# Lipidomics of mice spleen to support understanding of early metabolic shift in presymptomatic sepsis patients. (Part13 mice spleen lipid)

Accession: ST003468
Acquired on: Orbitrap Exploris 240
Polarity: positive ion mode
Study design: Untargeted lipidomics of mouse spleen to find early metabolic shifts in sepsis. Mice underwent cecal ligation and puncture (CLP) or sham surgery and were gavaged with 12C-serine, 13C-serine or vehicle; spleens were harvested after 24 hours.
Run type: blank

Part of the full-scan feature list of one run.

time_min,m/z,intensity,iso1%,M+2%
1.88,540.124,5.1e5,46,-
1.88,568.155,4.2e5,54,32
1.88,561.053,1.7e5,47,37
1.90,886.610,6.2e5,60,18
1.90,540.160,4.6e5,47,29
1.90,503.107,2.1e5,49,22
1.92,628.500,4.0e5,39,-
1.92,282.905,2.4e5,-,-
1.92,890.641,1.4e5,47,-
1.93,842.584,9.8e5,49,15
1.93,369.384,3.5e5,24,-
1.93,422.348,1.6e5,22,-
1.93,405.321,1.6e5,-,-
1.93,450.379,1.5e5,-,-
1.94,387.311,5.6e5,22,-
1.94,427.303,4.7e5,29,-
1.96,336.326,4.0e5,-,-
1.96,846.615,2.7e5,-,-
1.97,798.557,1.2e6,44,-
1.98,523.098,1.2e6,-,-
2.00,754.532,1.4e6,-,-
2.00,354.337,1.0e6,-,-
2.01,540.447,1.1e6,-,-
2.02,503.107,2.1e6,-,-
2.02,268.978,1.4e6,-,-
2.02,341.055,1.4e6,-,-
2.02,227.452,1.3e6,-,-
2.02,207.033,1.3e6,-,-
2.02,227.039,1.3e6,-,-
2.02,388.394,1.2e6,-,-
2.02,504.108,1.2e6,-,-
2.02,267.000,1.2e6,-,-
2.02,282.052,1.1e6,-,-
2.03,536.166,1.6e6,-,-
2.03,226.042,1.4e6,-,-
2.03,429.088,1.3e6,-,-
2.03,570.191,1.3e6,-,-
2.03,581.188,1.1e6,-,-
2.04,569.193,1.9e6,-,-
2.07,496.421,9.7e5,-,-
2.07,689.493,4.4e5,-,-
2.08,714.536,9.7e5,45,-
2.10,523.097,8.7e5,46,26
2.10,540.123,8.3e5,-,-
2.10,597.116,6.3e5,53,-
2.10,568.158,3.4e5,-,-
2.10,242.121,1.6e5,-,-
2.11,270.315,2.7e5,-,-
2.13,670.510,1.1e6,42,-
2.13,452.395,5.8e5,29,-
2.13,480.157,3.7e5,-,-
2.13,476.306,1.5e5,-,-
2.13,282.279,1.4e5,-,-
2.14,645.466,3.1e5,77,-
2.14,622.453,2.5e5,-,-
2.14,350.893,1.8e5,-,-
2.14,388.254,1.7e5,-,-
2.14,372.347,1.7e5,-,-
2.15,742.637,1.6e6,45,-
2.15,728.624,5.7e5,-,-
2.15,300.145,3.7e5,-,-
2.15,512.416,1.9e5,-,-
2.16,690.141,3.4e5,64,-
2.16,623.455,2.5e5,62,-
2.16,632.153,2.2e5,-,-
2.16,473.195,1.7e5,-,-
2.16,1029.793,1.7e5,-,-
2.16,897.395,1.6e5,-,-
2.16,633.153,1.5e5,-,-
2.17,651.536,3.9e5,38,-
2.17,712.590,3.0e5,-,-
2.17,694.539,3.0e5,-,-
2.17,815.477,2.4e5,-,-
2.17,820.408,2.1e5,-,-
2.18,626.484,1.0e6,37,12
2.18,399.259,6.3e5,32,-
2.18,813.501,3.7e5,35,-
2.18,408.368,2.5e5,-,-
2.18,748.489,2.4e5,110,-
2.18,430.201,2.3e5,-,-
2.18,834.403,2.3e5,-,-
2.18,413.324,2.0e5,-,-
2.18,348.311,1.8e5,-,-
2.18,703.588,1.8e5,-,-
2.18,712.478,1.5e5,-,-
2.19,714.473,1.9e6,51,12
2.19,683.544,1.8e6,25,-
2.19,331.284,1.8e6,23,-
2.19,735.486,1.7e6,36,31
2.19,685.521,1.4e6,28,10
2.19,762.504,1.2e6,43,12
2.19,680.535,1.1e6,83,-
2.19,1037.772,1.1e6,58,29
2.19,684.527,8.1e5,90,-
2.19,712.515,7.0e5,-,-
2.19,729.536,6.0e5,60,46
2.19,769.472,5.2e5,40,-
2.19,369.241,5.2e5,24,-
2.19,729.485,4.3e5,46,-
2.19,425.222,4.2e5,28,-
